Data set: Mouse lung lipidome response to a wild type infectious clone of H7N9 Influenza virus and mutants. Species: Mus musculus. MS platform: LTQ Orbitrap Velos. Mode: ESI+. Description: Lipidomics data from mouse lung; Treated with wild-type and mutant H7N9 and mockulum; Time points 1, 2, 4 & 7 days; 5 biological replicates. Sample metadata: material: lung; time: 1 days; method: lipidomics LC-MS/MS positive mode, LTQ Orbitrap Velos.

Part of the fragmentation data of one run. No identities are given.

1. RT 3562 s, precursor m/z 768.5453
>70%: 627.5409 | 30-70%: 709.5392 | 10-30%: 725.5159 | <10%: 183.9867	628.2409	708.6156

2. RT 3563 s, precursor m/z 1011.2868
>70%: 956.6106 | 10-30%: 900.6215	955.6514	994.1193 | <10%: 281.1306	283.1231	355.2338	371.1214	415.1141	429.1240	431.1357	503.2281	780.5355	805.2632	807.8882	872.6390	913.9515	953.7865	957.7250	963.2191	994.9877

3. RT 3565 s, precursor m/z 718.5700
>70%: 184.0177 | 10-30%: 577.5676 | <10%: 478.3898

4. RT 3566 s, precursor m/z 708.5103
>70%: 551.3277 | 30-70%: 495.2656	607.3904 | 10-30%: 184.0731	663.4525 | <10%: 185.0769

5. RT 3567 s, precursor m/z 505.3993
>70%: 149.0448 | 30-70%: 151.0423	281.0496	283.0492	301.0572	346.9704	361.0216	417.0368	447.2865 | 10-30%: 113.0606	130.9064	132.9898	174.1838	205.8063	219.2751	253.9846	294.8647	299.0621	404.2077	417.4878

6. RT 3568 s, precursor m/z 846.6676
>70%: 661.6682	705.6614	787.5651 | 30-70%: 183.9949	828.6648 | 10-30%: 562.3052	564.3597	640.4143	667.2050	786.7454	788.6412	790.5115	802.0021	803.6841 | <10%: 590.4966	605.6315	639.2731	641.3425	660.7316	662.5957	663.6517	706.6636	716.7417	723.7290	783.9812	789.5819	791.6294	829.7656

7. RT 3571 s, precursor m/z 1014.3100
>70%: 965.2090 | 30-70%: 429.0647	505.1953	979.2634 | 10-30%: 280.9936	340.9636	355.0263	355.9750	357.0549	371.0770	430.0845	431.0180	503.1142	504.0764	964.3475 | <10%: 266.9738	282.0765	282.9966	341.9802	343.0005	372.0549	373.1357	446.2166	447.1971	520.0852	949.2139	978.3988	996.1801

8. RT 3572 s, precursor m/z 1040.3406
>70%: 429.0491	503.0499 | 30-70%: 280.9560	340.9448	355.0008	963.2147 | 10-30%: 371.0121	430.0072	445.0977	504.0488	977.2941 | <10%: 248.9820	250.9127	266.9313	281.9675	325.0323	356.0255	415.0336	519.0712	651.1311	725.0958	962.3281	964.1724	978.2522	1022.7257

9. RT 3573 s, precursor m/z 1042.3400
>70%: 429.1152	431.0577	505.1302	965.2946 | 30-70%: 281.0257	341.0244	355.0923	356.0781	357.0662	430.0950	503.1302	504.1550	979.2355 | 10-30%: 266.9933	282.0196	283.0573	341.9978	342.9929	371.0848	372.1167	445.0829	446.1326	447.1760	964.5249 | <10%: 249.0441	373.1116	431.7111	519.1837

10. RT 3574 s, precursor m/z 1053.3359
>70%: 1034.9692 | 30-70%: 771.3279	971.6948	1035.9087 | 10-30%: 414.1868	414.9897	563.2878	575.7826	624.4154	640.2174	701.5237	713.8843	784.6914	786.3528	809.5822	810.7721	811.6140	845.3485	878.7605	926.4078	935.6635	990.2655	993.0012	993.7162	996.6370	1008.3756	1016.8590	1021.1852

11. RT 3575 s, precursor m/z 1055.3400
>70%: 433.2401 | 30-70%: 1037.9520 | 10-30%: 313.3574	355.1087	356.1147	505.2704	645.5948	743.5443	995.1241	1037.0491 | <10%: 295.2436	415.1315	429.1476	503.1064	504.1774	623.6344	626.2943	671.7294	686.4435	785.9326	788.2977	810.7257	813.8507	890.5989	949.9528	956.0104	1023.7786	1046.5691

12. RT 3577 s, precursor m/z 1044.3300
>70%: 967.2025 | 30-70%: 283.0266	354.9256	356.2693	357.0774	429.0641	431.2446	504.3337	505.1399 | 10-30%: 280.8503	282.0068	343.1002	359.0817	372.0669	414.9861	430.2291	432.2281	433.1335	503.0806	507.1097	745.1763	785.0117	950.2112	965.5697	981.2339	1026.4514 | <10%: 342.0326	984.0526

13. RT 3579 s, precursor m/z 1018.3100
>70%: 969.3289

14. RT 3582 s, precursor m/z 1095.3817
>70%: 1036.9156	1077.6527 | 30-70%: 605.8146	654.4445	787.2510	792.7109	815.8828	883.7638	900.8660	912.8187	931.1818	941.9579	973.9070	1001.8441	1020.4961	1061.9683	1067.4110	1068.0442	1079.0754 | 10-30%: 430.2606	485.3698	514.4416	723.6266	757.8518	766.6370	891.9227	898.3864	959.6055

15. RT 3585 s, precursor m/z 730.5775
>70%: 364.2585 | 30-70%: 367.3024 | 10-30%: 392.2696	712.5745 | <10%: 339.3070	589.5699

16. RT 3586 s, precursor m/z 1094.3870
>70%: 811.0017	1077.0276	1078.2224 | 30-70%: 654.2837	697.1971	707.6385	710.9753	713.7370	741.7854	758.1361	833.5533	887.2538	916.7344	919.8112	923.0762	990.5599	995.9963	1006.8992	1036.0564	1036.7936	1041.8698	1060.0521	1066.9360 | 10-30%: 461.0868	516.2843	624.9484	762.9688	864.8710

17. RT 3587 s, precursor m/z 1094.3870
>70%: 1076.9764 | 30-70%: 605.6277	810.6565	1035.7604	1048.9742	1075.9836 | 10-30%: 463.0982	510.3486	550.4000	607.6350	616.8176	663.4088	673.6118	689.6594	757.0768	760.8152	763.6715	785.6423	790.7643	808.7963	816.8715	857.3750	874.9940	900.7306	948.0074	966.0625	1065.3105	1085.5808

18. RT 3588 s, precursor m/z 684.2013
>70%: 341.0181	359.0287 | 30-70%: 149.0449	221.0844	225.0430	355.0701	429.0889 | 10-30%: 239.0949	281.0513	285.0098	299.0619	400.9851 | <10%: 167.0554	207.0323	223.0635	266.9991	324.9865	415.0370	418.9954	475.0035

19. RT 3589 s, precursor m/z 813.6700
>70%: 183.9997 | 30-70%: 753.5812 | 10-30%: 185.0131	754.5789	795.7274 | <10%: 185.9987	628.5748	629.5905	752.5717	794.7722

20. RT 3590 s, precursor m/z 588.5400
>70%: 553.5372	570.5840 | 30-70%: 262.2155	314.3515	571.4568 | 10-30%: 313.2721	315.1902 | <10%: 280.2582	283.3081	286.1768	326.3572	501.5757	525.4319	528.5294	529.5333	530.4280	543.4415	552.4892	558.6279	572.4985	579.6789

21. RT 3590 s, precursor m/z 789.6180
>70%: 184.0732 | 30-70%: 185.0769 | 10-30%: 186.0776 | <10%: 124.9998

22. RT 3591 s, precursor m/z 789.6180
>70%: 184.0271 | 30-70%: 185.0052 | 10-30%: 185.9969	650.5887	748.5537 | <10%: 649.6074	732.6605	747.5782

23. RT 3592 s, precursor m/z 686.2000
>70%: 359.0286	361.0261 | 30-70%: 149.0448	221.0843	225.0429	341.0178	342.0188	343.0160	355.0698	357.0678	360.0291	431.0871 | 10-30%: 151.0418	167.0553	222.0849	223.0794	226.0433	227.0391	239.0946	281.0512	285.0096	287.0067	299.0616	356.0708	402.9834	429.0884	430.0895 | <10%: 286.0103

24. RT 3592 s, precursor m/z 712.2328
>70%: 266.2837 | 30-70%: 294.3148 | <10%: 190.9863	200.9344	221.0853	279.1941	281.0518	341.0132	357.2991	439.3086	499.8746	625.4282

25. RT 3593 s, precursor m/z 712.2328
>70%: 266.2810 | 30-70%: 294.2771	429.1385	593.2695 | 10-30%: 551.5490	592.6329	666.7148	667.4359	694.5337	695.3586 | <10%: 281.0506	355.2118	420.4762	439.3797	445.2148	470.4378	471.3092	503.3272	516.7495	577.2744	585.8911	588.7410	613.6042	638.5223	652.5858	653.5613	654.3644

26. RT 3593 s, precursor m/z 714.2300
>70%: 431.2075	696.6333 | 30-70%: 267.2398	294.3033	295.2563	309.2171	378.4431	595.0606	651.4359	654.5864	695.6705	697.5679 | 10-30%: 282.0225	355.1419	356.0360	371.1766	440.3992	441.2897	467.4810	529.4835	560.1272	573.7393	590.6638	620.7269	633.6635	638.1735	655.6458	694.3473

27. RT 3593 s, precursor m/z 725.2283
>70%: 146.9817 | 30-70%: 579.5336 | 10-30%: 164.0078	542.4910	601.5146 | <10%: 95.0852	97.1011	109.1012	111.1167	120.9658	121.1015	184.0731	186.9945	269.9320	377.2734	384.8823	423.7055	441.2421	568.3250	600.5732	681.4885	682.4838	704.9909

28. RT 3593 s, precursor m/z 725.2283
>70%: 601.5820 | 30-70%: 681.5347 | 10-30%: 364.2762	365.2512	579.5479	600.6995	666.5861	682.5585	707.5594 | <10%: 361.3566	362.3288	386.2691	602.5604	624.5045	627.6334	680.5968

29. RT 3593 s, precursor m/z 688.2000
>70%: 361.0259 | 30-70%: 149.0448	221.0842	223.0804	225.0433	227.0392	287.0068	343.0154	357.0677	359.0290	360.0285	362.0260	363.0236 | 10-30%: 151.0416	167.0550	222.0845	226.0429	239.0944	241.0915	283.0479	285.0094	286.0098	301.0585	341.0177	342.0176	344.0158	345.0142	404.9792

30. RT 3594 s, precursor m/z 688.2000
>70%: 431.0779	433.0720 | 30-70%: 432.0632 | 10-30%: 343.0082	357.0374	359.0053	429.0725	430.0975 | <10%: 341.0672	342.0723	343.9733	345.0670	355.0359	356.0319	358.0304	446.9262	670.8197	671.6400

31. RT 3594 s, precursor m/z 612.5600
>70%: 357.0676 | 30-70%: 355.0699	356.0706 | 10-30%: 149.0449	221.0839	223.0808	239.0936	285.0095	287.0072	299.0622	313.2735	339.2908	417.0348 | <10%: 100.1119	151.0418	222.0856	241.0914	281.0500	282.0537	283.0480	283.2642	286.0079	300.0607	301.0589	400.9815	402.9799	420.9872	577.5165

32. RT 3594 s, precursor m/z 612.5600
>70%: 595.4415 | 30-70%: 313.1900	339.2417	577.5160 | 10-30%: 355.0068	357.0224 | <10%: 355.9996	549.4622

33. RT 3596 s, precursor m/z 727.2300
>70%: 602.5511	683.5945 | 30-70%: 364.2509	603.6229	684.5240 | 10-30%: 365.3510	414.3635	415.3536	585.6188	601.5789	629.6069	667.4930	668.5580	709.7050 | <10%: 164.1772	361.2533	388.2852	391.1922	433.3555	453.2209	563.5146	586.5627	607.6357	639.6765	664.4277	682.2417	708.6472	710.7694

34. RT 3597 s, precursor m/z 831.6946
>70%: 184.0563 | 30-70%: 446.3587 | 10-30%: 447.3585	813.7382 | <10%: 385.2851	386.2792	771.6638	772.5695	773.5978

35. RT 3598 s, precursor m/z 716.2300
>70%: 378.3040 | 30-70%: 183.9558	339.3199	364.2097	575.5232	698.7052 | 10-30%: 353.4366	431.2361	433.2026	653.4329	697.7784	699.4905 | <10%: 283.2859	311.1614	313.1649	371.1320	376.1010	398.9986	432.1251	469.1464	478.4568	603.4807	609.4017	657.5328	669.7113	671.6520	673.9226	680.9688

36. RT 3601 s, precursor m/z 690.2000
>70%: 361.0263	363.0238 | 30-70%: 149.0448	151.0413	223.0798	227.0387	343.0153	344.0157	345.0132	357.0672	358.0680	359.0638	362.0260	433.0844 | 10-30%: 221.0842	222.0843	225.0431	241.0901	287.0065	301.0592	346.0145	360.0608	364.0240	365.0221	404.9804	431.0852	432.0870	435.0841

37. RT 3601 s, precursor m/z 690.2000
>70%: 433.0631 | 30-70%: 431.0874	432.0559	434.0681	435.0505 | 10-30%: 342.9766	345.0190	357.0426	358.0446	359.0112 | <10%: 341.9718	344.0291	345.9551	356.0493	360.0551	361.0196	430.1024	672.8704

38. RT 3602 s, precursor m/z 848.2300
>70%: 236.9883 | 10-30%: 311.0615	355.0242	371.0941	707.6230 | <10%: 183.9953	206.9827	280.9658	340.9513	385.0388	429.1821	445.0908	459.1414	503.0857	519.1956	533.1858	706.5894	788.6042	789.5629	804.5739

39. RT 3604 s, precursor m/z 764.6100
>70%: 184.0257 | 10-30%: 185.0103	186.0043

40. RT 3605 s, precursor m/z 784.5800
>70%: 725.5449 | 10-30%: 601.5536	643.6324 | <10%: 642.6570	724.7828

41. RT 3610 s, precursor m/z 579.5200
>70%: 265.1879	266.2092 | 30-70%: 239.2022	240.1700	267.1880 | 10-30%: 241.2421	247.1933	248.2260	313.2795	314.2428	315.2528	321.3102	322.2706	323.3349	505.5836	561.4033 | <10%: 123.1337	135.0620	136.0646	137.0236	149.0744	150.1406	151.0305	152.1141	165.0977	221.1966	222.1326	249.2337

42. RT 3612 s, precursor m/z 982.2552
>70%: 355.0552	371.1131	445.0701 | 30-70%: 266.9802	281.0292	341.0314	429.0571 | 10-30%: 249.0339	297.1201	325.0660	415.0714	433.3602	503.1660	519.1234 | <10%: 207.0518	223.0742	251.0110	299.0178	327.1042	341.9725	430.0662	431.3167	432.2206	504.1602	505.1605	595.1849	964.0038	964.9359

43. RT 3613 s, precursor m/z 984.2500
>70%: 355.1437	371.1715	445.1883 | 30-70%: 267.0300	269.0383	281.0244	341.0967	342.0792	357.1315	372.1605	373.1271	429.1176	431.1321	446.2257	447.1859 | 10-30%: 268.0180	282.0887	283.1048	342.9924	356.2727	430.1411	503.3679	519.2206	520.2078	521.2064	595.3020	839.8798	966.1721

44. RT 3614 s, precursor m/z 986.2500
>70%: 357.0505	373.0847	447.1169 | 30-70%: 281.9821	283.0382	342.1424	342.9486	355.1345	356.1016	358.0497	371.1336	372.0708	430.1436	431.1033	445.1239	446.1423	448.1622	449.1772	520.2850	968.0215 | 10-30%: 269.0163	280.9808	341.0613	374.0968	375.1672	429.1241	432.0548	521.2023

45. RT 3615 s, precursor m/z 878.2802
>70%: 829.2449 | 10-30%: 237.0637	828.6282 | <10%: 311.0771	607.2472	829.9791

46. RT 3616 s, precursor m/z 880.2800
>70%: 237.0790 | 10-30%: 238.0796	239.0757 | <10%: 163.0603	223.0633	311.0985

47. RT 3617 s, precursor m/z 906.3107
>70%: 829.2794 | 10-30%: 237.0824	355.1498	429.1577	504.4178	824.5378	887.5658	888.7499 | <10%: 207.1082	302.0431	341.0546	505.4463	506.4309	562.4288	607.1962	787.1829	814.9111	821.7681	828.0376	842.7506	845.6377	846.7046	847.7830	849.2251	850.7379	870.6412	874.6100	889.3888

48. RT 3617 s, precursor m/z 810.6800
>70%: 184.0731 | 30-70%: 146.9817 | 10-30%: 605.5497	627.5302 | <10%: 95.0855	109.1013	124.9996	264.2683	467.2525

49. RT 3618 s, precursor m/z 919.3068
>70%: 834.6349 | 30-70%: 523.5845	622.4305	808.6666	837.7305	856.6821	859.4435	900.8867	901.5144 | 10-30%: 424.4897	531.3030	559.3905	575.4432	579.2040	605.6750	609.5449	614.5389	643.6055	647.5438	734.6353	816.5918	827.8586	831.5392	847.1064	884.8926	885.9357	887.7329	902.1935

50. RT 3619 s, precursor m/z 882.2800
>70%: 237.0790 | 30-70%: 238.0795	239.0757 | 10-30%: 240.0766 | <10%: 163.0604	223.0627	241.0719	311.0988	313.0949

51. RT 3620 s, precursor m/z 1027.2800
>70%: 420.4275	822.6526	898.4364	899.8102	946.6218	950.9056	966.7625	967.6254 | 30-70%: 342.1907	356.1826	371.3047	375.3078	398.3736	417.1173	430.2440	466.4292	506.5247	561.4982	566.1401	605.6066	721.7898	723.8030	757.7990	787.8921	883.9357	995.2505	1008.5801	1009.9078
